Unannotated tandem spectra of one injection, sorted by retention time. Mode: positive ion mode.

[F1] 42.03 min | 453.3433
+++ [> 25 %]: m/z 208.9990 435.4481
++ [5–25 %]: m/z 95.0481 127.1631 155.1890 210.0401 329.2030 336.1040 371.2280 375.1670 417.4740 436.0041
+ [≤ 5 %]: m/z 135.1191 226.1700 259.0520 285.2421 343.3851 369.4211

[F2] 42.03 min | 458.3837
+++ [> 25 %]: m/z 127.0841 181.0641 203.1380 308.3200
++ [5–25 %]: m/z 56.9350 71.0911 74.0470 88.1190 102.1360 132.9670 153.0760 171.0780 185.1260 199.1150 293.2770 312.8231 352.0560 405.2271

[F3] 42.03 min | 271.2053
+++ [> 25 %]: m/z 56.9890 71.0520 81.1000 83.0890 88.0961 94.9740 109.0310 123.0940 135.0090 142.0331 147.1351 158.9831 161.0670 175.0760 197.1231 201.2531 215.1121 229.0780

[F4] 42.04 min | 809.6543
+++ [> 25 %]: m/z 183.9780
++ [5–25 %]: m/z 86.0871 185.0410 626.5920 750.5790
+ [≤ 5 %]: m/z 125.0780 147.0060 535.3960 536.7450 538.4470 604.5560

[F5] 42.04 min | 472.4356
+++ [> 25 %]: m/z 88.0060 102.0610 231.1500 356.6700 357.0950 419.2400
++ [5–25 %]: m/z 74.0420 120.9430 122.9630 149.1630 167.1751 247.1131 302.0850 374.8121 412.0570 413.3010 446.1501 454.2570

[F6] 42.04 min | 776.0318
+++ [> 25 %]: m/z 356.6770 384.4750 426.8250 441.7440 468.8260 483.7580 510.9401 514.8630 542.8970 552.9150 578.8980 606.0181 716.0220
++ [5–25 %]: m/z 315.2841 384.8520 400.8160 526.9220 591.9431

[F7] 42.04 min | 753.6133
+++ [> 25 %]: m/z 184.0210
++ [5–25 %]: m/z 185.0390 186.0701 570.5861
+ [≤ 5 %]: m/z 86.0780 125.0010

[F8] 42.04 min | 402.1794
+++ [> 25 %]: m/z 99.0161 100.1040 149.0080 171.0601 221.1091 222.0410 225.0710 226.0730 239.1510 239.9940 296.1030 300.0291
++ [5–25 %]: m/z 129.0310 150.0820 185.1210 228.0080 295.0230 314.1971

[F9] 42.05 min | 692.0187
+++ [> 25 %]: m/z 369.4531 370.3651 522.8840 549.9681
++ [5–25 %]: m/z 135.0450 147.0650 215.2551 381.8070 382.8030 439.7610 465.9700 466.9671 480.0970 480.7720 507.9140 523.9150 526.4111 631.9041

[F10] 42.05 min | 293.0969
+++ [> 25 %]: m/z 100.9930 122.9930 149.0350
++ [5–25 %]: m/z 55.0760 57.0000 58.9740 95.0100 107.0630 121.0940 151.1020 181.0790 197.0910 209.1180 251.0580 275.2150
+ [≤ 5 %]: m/z 80.9990 162.9850 236.9440

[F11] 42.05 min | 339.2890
+++ [> 25 %]: m/z 54.9721 56.9711 68.9431 72.0710 80.9910 83.0610 85.1041 97.1220 98.0830 109.0980 111.0620 114.1110 121.1001 135.0580 149.1400 283.1901 304.2990 322.3621

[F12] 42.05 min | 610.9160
+++ [> 25 %]: m/z 355.1130 356.0090 426.7890 468.9000
++ [5–25 %]: m/z 91.0630 238.7500 240.0661 284.9540 299.9641 415.0091 415.9930 441.7870 463.1801 483.8441 510.9890 514.6810 515.0620 542.8420

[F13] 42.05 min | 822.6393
+++ [> 25 %]: m/z 523.5570 549.6020 577.6020
++ [5–25 %]: m/z 81.1060 83.0601 95.0530 109.1220 239.2991 521.5500 551.5670
+ [≤ 5 %]: m/z 71.0611 85.1060 97.1040 111.1470 123.1610 211.2421 265.2631 579.5710

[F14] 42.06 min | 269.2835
+++ [> 25 %]: m/z 54.9891 99.0571
++ [5–25 %]: m/z 56.9401 69.0870 81.0161 213.0940
+ [≤ 5 %]: m/z 71.0470 83.0610 85.0520 95.0300 109.0880 111.0490 121.0860 123.0720 125.1110 185.0780 195.1010 251.1010

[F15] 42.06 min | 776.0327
+++ [> 25 %]: m/z 428.7950 470.8531 512.8610 516.7541 544.8140 580.9581 608.0730 717.8680
++ [5–25 %]: m/z 386.8231 443.9341 485.7831 511.9221 517.9520 528.8101 538.6721 545.2980 565.8270 594.0591

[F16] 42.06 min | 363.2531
+++ [> 25 %]: m/z 57.0311 148.9960
++ [5–25 %]: m/z 69.0120 71.0950 81.0950 89.0750 123.1131 124.0820 143.0540 202.1090 250.9580 307.1271 345.3890
+ [≤ 5 %]: m/z 83.9860 98.9020 107.0750 309.7280 342.3300

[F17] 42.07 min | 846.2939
+++ [> 25 %]: m/z 95.0700 148.9590 183.9840 221.0450 225.1700 239.1080 286.2510 295.1391 299.0391 547.5001 549.5270 573.5681 575.4920
++ [5–25 %]: m/z 166.9910 226.9131 354.9930 369.3210 575.9850

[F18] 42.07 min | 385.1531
+++ [> 25 %]: m/z 91.0070 148.9441 167.0260 222.9870 225.1360 225.9910 227.1051 241.0031 301.0211 358.7430
++ [5–25 %]: m/z 72.9620 74.0111 99.0950 161.8061 239.0930 297.0731 299.0960 331.0110

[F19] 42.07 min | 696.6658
+++ [> 25 %]: m/z 74.0270 327.1920 554.8851
++ [5–25 %]: m/z 83.0320 328.2390 386.8720 423.4141 428.9490 470.7950 471.1160 485.6770 512.8491 513.2701 527.8740 555.2590 577.6040 586.9460 633.1130

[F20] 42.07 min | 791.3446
+++ [> 25 %]: m/z 184.0401 315.2401
++ [5–25 %]: m/z 86.0771 121.0550 142.1830 314.2721 775.4850
+ [≤ 5 %]: m/z 101.9800 195.0581 211.2641 281.1730 315.6681 493.3730 506.1770 521.4360 609.3800 651.6011 732.0730

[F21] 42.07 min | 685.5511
+++ [> 25 %]: m/z 570.5850
++ [5–25 %]: m/z 225.1910 356.0320 359.0880 359.9740 429.1181 430.1170
+ [≤ 5 %]: m/z 71.0981 73.0440 123.0640 167.1381 184.1510 221.0191 284.2510 285.0630 299.1171 341.9160 355.2111

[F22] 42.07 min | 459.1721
+++ [> 25 %]: m/z 72.9930 149.0020 159.0511 166.9640 221.0601 222.0570 224.9880 226.0180 239.0750 239.9670 296.1230 299.0640 300.2151 383.3060
++ [5–25 %]: m/z 91.0910 119.0191 299.7990 369.0100

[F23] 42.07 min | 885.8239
+++ [> 25 %]: m/z 73.9870 95.0951 546.4131 602.5540 603.5720
++ [5–25 %]: m/z 81.0850 121.0310 123.1121 135.1281 184.0141 264.1860 405.4231 417.1660 470.8580 528.6340 547.6691 605.6560 867.7881

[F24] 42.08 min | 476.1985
+++ [> 25 %]: m/z 87.9940 142.0420 149.1020 166.9700 202.0661 222.0670 226.0630 227.0750 228.0620 239.2341 241.0670 284.1350 296.9330 298.0810 300.1380 301.1310 302.0800 371.9780

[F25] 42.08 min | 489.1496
+++ [> 25 %]: m/z 74.0140 105.0871 119.0150 123.0980 411.1241 418.9790
++ [5–25 %]: m/z 166.8511 201.2530 221.2150 320.9151 356.7890 377.1460 378.8290 389.0130 400.7791 401.1520 404.7971 471.4450

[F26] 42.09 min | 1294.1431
+++ [> 25 %]: m/z 671.7051
++ [5–25 %]: m/z 156.9090 221.2570 291.2580 303.0930 370.9350 478.1580 479.5070 583.6680 671.3651 672.9400 894.7230 997.1730 1038.9240
+ [≤ 5 %]: m/z 437.1540 654.3230 776.0400 1053.2531

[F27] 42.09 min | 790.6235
+++ [> 25 %]: m/z 142.0851 184.1071
++ [5–25 %]: m/z 86.0420 185.0760 186.1030
+ [≤ 5 %]: m/z 124.9790 187.1931 428.3980 553.0311 649.4941 731.4720

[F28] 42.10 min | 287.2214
+++ [> 25 %]: m/z 56.9580 69.0380 83.0841 93.0620 95.0991 99.0380 105.0560 107.0820 119.0690 121.1570 123.1220 133.1360 135.1400 147.1140 161.0750 175.1911 189.1780 203.1740

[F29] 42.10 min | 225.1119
+++ [> 25 %]: m/z 54.9510 81.0230 104.9970
++ [5–25 %]: m/z 56.9261 68.9820 79.0580 95.0760 137.0720 146.9940
+ [≤ 5 %]: m/z 83.0560 91.0371 97.0450 99.0190 109.0451 123.0520 183.1731 197.0910 208.9311

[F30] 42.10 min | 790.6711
+++ [> 25 %]: m/z 142.0311 184.0251
++ [5–25 %]: m/z 88.0810 185.1430 186.0210
+ [≤ 5 %]: m/z 85.9870 124.9370 184.8390 649.5980 731.3940 755.7470

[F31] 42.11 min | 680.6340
+++ [> 25 %]: m/z 495.2440 551.3520 557.0021 607.4950 662.4631 663.4380
++ [5–25 %]: m/z 109.0221 176.0920 183.9521 313.2921 369.1360 472.8930 477.1880 487.7391 495.7361 506.6790 530.2000 662.9120

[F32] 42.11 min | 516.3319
+++ [> 25 %]: m/z 85.0590 119.1551 327.2990 355.2880
++ [5–25 %]: m/z 56.9940 89.0370 127.0510 130.0160 134.9371 143.8380 159.0391 191.1410 281.0140 285.0941 404.2220 415.0520 498.0990 498.4330

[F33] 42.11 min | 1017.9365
+++ [> 25 %]: m/z 161.1271 369.3630
++ [5–25 %]: m/z 81.0050 83.0600 95.1210 107.0750 121.1140 123.0700 133.0471 135.1241 147.0450 149.1940 175.0401 189.1760 203.1830 215.2160 243.2110 257.1341

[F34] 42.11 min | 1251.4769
+++ [> 25 %]: m/z 454.7491 510.8540 538.9680 619.9641 620.9310
++ [5–25 %]: m/z 93.0850 95.0341 147.1840 356.7860 426.7101 483.7841 496.8390 498.9790 511.8440 526.0240 537.9011 633.1330 656.9440

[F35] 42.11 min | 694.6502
+++ [> 25 %]: m/z 384.7160 426.8500 468.8231 510.8760 525.9520 552.9661
++ [5–25 %]: m/z 356.9271 398.6630 399.8030 400.8391 442.2050 483.9170 484.9311 497.8280 557.8750 584.8881 588.9680
+ [≤ 5 %]: m/z 385.1410

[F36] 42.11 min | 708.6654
+++ [> 25 %]: m/z 81.0840 184.1520 185.2230 200.9580 269.3310 416.8310 422.1051 444.5180 452.0700 495.6891 528.4020 547.6851 551.3431 553.9301 620.7320 645.1600 672.8591 690.7160

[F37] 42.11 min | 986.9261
+++ [> 25 %]: m/z 102.0080 338.2631 369.3451
++ [5–25 %]: m/z 83.0110 85.0921 95.0750 104.1001 123.1641 205.2051 256.9670 303.1820 441.6610 448.7250 579.7550 601.5640 713.7910 789.0570 870.8251

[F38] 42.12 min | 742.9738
+++ [> 25 %]: m/z 184.0460 453.7670
++ [5–25 %]: m/z 355.1800 361.0460 398.8890 410.7500 428.2000 440.5410 495.9900 510.7570 511.1630 525.3091 537.8940 579.8190 619.5850 619.9570 682.9840 701.0590

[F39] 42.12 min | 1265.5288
+++ [> 25 %]: m/z 95.0361 135.0610 147.0440 161.1170 175.0720 355.7610 356.4271 356.7410 369.2750 398.8800 468.8361 597.0171 599.1680 639.0941 641.0160 659.0170 681.1940 699.1021

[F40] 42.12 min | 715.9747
+++ [> 25 %]: m/z 356.8080 426.5160 426.9160 468.9140 484.0050 510.9260 514.8400 578.9210 606.0330
++ [5–25 %]: m/z 383.7540 398.9060 400.4600 400.8781 442.0670 483.5260 542.8350 563.9770 564.9310

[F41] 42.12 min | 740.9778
+++ [> 25 %]: m/z 183.9800 412.6740 427.7790 454.9340 469.7790 496.8540 511.7891 538.8281 620.7020 621.0040
++ [5–25 %]: m/z 185.0890 413.0201 441.7811 470.1360 483.7140 544.0220 578.7590 621.3980

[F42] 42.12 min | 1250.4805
+++ [> 25 %]: m/z 537.9680 619.8460
++ [5–25 %]: m/z 147.0321 147.9910 307.8961 355.7930 410.8560 452.8201 468.7250 482.9930 495.8130 510.7261 511.0740 525.1030 577.8591 615.9041 618.5760 618.9390

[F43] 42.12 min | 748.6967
+++ [> 25 %]: m/z 100.0120 184.0821
++ [5–25 %]: m/z 83.1090 185.1281 364.2980 385.1111
+ [≤ 5 %]: m/z 86.1010 94.9700 149.1300 175.0711 185.9681 357.1841 369.1850 485.2471 593.8610 624.6270 649.5820 681.0950

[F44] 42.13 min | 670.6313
+++ [> 25 %]: m/z 370.3020 371.3290 372.4240 373.4190
++ [5–25 %]: m/z 136.0810 137.1540 146.9131 148.1491 149.1420 150.1601 161.0990 162.0300 176.1480 203.0600 216.1450 244.2580 259.2790 369.3621

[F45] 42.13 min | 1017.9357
+++ [> 25 %]: m/z 95.0650 135.0550 161.1080 369.2480 370.4150 371.2910
++ [5–25 %]: m/z 81.0750 107.0400 110.0551 119.0770 147.0621 149.0140 161.9980 163.1640 175.0370 176.0841 257.2191 259.0860

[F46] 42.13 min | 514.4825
+++ [> 25 %]: m/z 88.1240
++ [5–25 %]: m/z 100.1281 356.7020 384.7390 399.8750 426.8151
+ [≤ 5 %]: m/z 58.9600 74.0700 102.0960 141.1790 357.1720 375.0451 384.2480 385.2740 398.9020 402.9820 426.3790 441.7830

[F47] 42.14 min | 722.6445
+++ [> 25 %]: m/z 74.0171 361.2870
++ [5–25 %]: m/z 71.0211 75.0600 75.9040 83.9290 144.8910 161.2000 175.0580 184.1320 285.0221 364.1400
+ [≤ 5 %]: m/z 102.1030 467.3300 476.4531 541.4341 578.5500 706.9670

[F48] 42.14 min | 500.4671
+++ [> 25 %]: m/z 74.0491
++ [5–25 %]: m/z 58.9541 202.9920
+ [≤ 5 %]: m/z 56.0131 71.0201 117.0941 120.9480 135.0670 185.0460 271.2860 354.2350 405.2820 443.0381 444.0720 447.3610 456.3670 472.4221 482.2450

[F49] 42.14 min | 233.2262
+++ [> 25 %]: m/z 57.0111 69.0291 81.0940 93.0141 95.1271 107.1450 121.0340 135.0950 149.0871 163.0520 177.2310
++ [5–25 %]: m/z 54.8970 59.0050 66.9740 71.0420 79.0411 83.0401 123.0090

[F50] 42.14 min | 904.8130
+++ [> 25 %]: m/z 74.0150 603.6370 604.5571 605.5701 606.5360
++ [5–25 %]: m/z 81.1120 93.0101 95.0721 97.1070 109.0970 110.9990 123.1541 135.0390 184.0720 266.2390 267.2711 602.6550 607.5621

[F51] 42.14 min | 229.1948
+++ [> 25 %]: m/z 69.0431 95.0441 100.1080 133.0591 147.0831
++ [5–25 %]: m/z 54.9681 105.0620 107.0671 108.9920 114.0201 114.9341 119.0810 121.1141 135.0840 145.0740 159.0251 173.0880 187.1060

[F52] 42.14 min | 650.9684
+++ [> 25 %]: m/z 81.0881 264.2251 382.8450 424.8340 466.8481 508.9880 523.8810 551.0180
++ [5–25 %]: m/z 95.1341 361.2330 382.4550 387.3811 397.9800 398.6890 439.8220 481.9500 555.9200 582.8430

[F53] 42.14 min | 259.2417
+++ [> 25 %]: m/z 54.9520 71.0530 81.0180 95.0510 105.0480 106.0700 107.1261 109.0420 113.0781 118.9800 119.9901 133.0930 134.0870 147.1140 148.0591 161.1790 162.1630 204.0740

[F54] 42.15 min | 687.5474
+++ [> 25 %]: m/z 89.0421 97.1040 146.9381 183.9990 229.1091 232.9680 319.3111 320.1261 341.2220 355.1290 369.2251 397.3770 415.3380 483.3830 511.5560 525.3220 653.3960 671.1990

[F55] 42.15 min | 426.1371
+++ [> 25 %]: m/z 228.9731 271.0400 355.7671
++ [5–25 %]: m/z 69.0400 100.9960 184.1360 247.0591 289.0850 349.1590 356.7090 369.6690 383.8610 384.1920
+ [≤ 5 %]: m/z 99.0311 228.1081 264.9720 288.7070 292.3481

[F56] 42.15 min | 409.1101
+++ [> 25 %]: m/z 228.9030 271.0551
++ [5–25 %]: m/z 71.0841 83.0150 191.2010 349.0300 349.3360 354.9980 384.6530 391.2980
+ [≤ 5 %]: m/z 56.9210 125.1121 210.9130 230.8221 356.7940 357.1780 364.3111 367.2770

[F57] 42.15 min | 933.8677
+++ [> 25 %]: m/z 102.1180
++ [5–25 %]: m/z 75.9230 85.0090 103.1180 575.5800
+ [≤ 5 %]: m/z 75.0520 86.1131 213.0530 332.4120 337.2570 389.0350 577.8251 631.7550 637.6520 653.5360 679.1220 703.6060 714.7320

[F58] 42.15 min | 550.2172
+++ [> 25 %]: m/z 384.7550 426.8330 468.8670
++ [5–25 %]: m/z 71.0120 95.1151 109.0710 221.1530 222.1570 225.0920 226.9111 239.0320 240.1541 241.1380 510.9220
+ [≤ 5 %]: m/z 81.0240 357.1431 372.0740 383.4310

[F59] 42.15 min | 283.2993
+++ [> 25 %]: m/z 88.1070 142.0811
++ [5–25 %]: m/z 54.9501
+ [≤ 5 %]: m/z 56.9771

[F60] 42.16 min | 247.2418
+++ [> 25 %]: m/z 57.0491 69.0570 70.0831 81.0640 81.9850 92.9441 95.0560 96.0881 107.0460 108.0530 110.1150 122.1230 135.0920 136.0650 149.1170 150.1030
++ [5–25 %]: m/z 94.0630 192.0961

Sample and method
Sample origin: Homo sapiens
Instrument: Orbitrap Eclipse
Preparation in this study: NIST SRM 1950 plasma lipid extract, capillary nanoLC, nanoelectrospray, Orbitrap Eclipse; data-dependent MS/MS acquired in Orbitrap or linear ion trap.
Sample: material: plasma (NIST SRM 1950 reference material); method: MS/MS in quadrupole linear ion trap
Study: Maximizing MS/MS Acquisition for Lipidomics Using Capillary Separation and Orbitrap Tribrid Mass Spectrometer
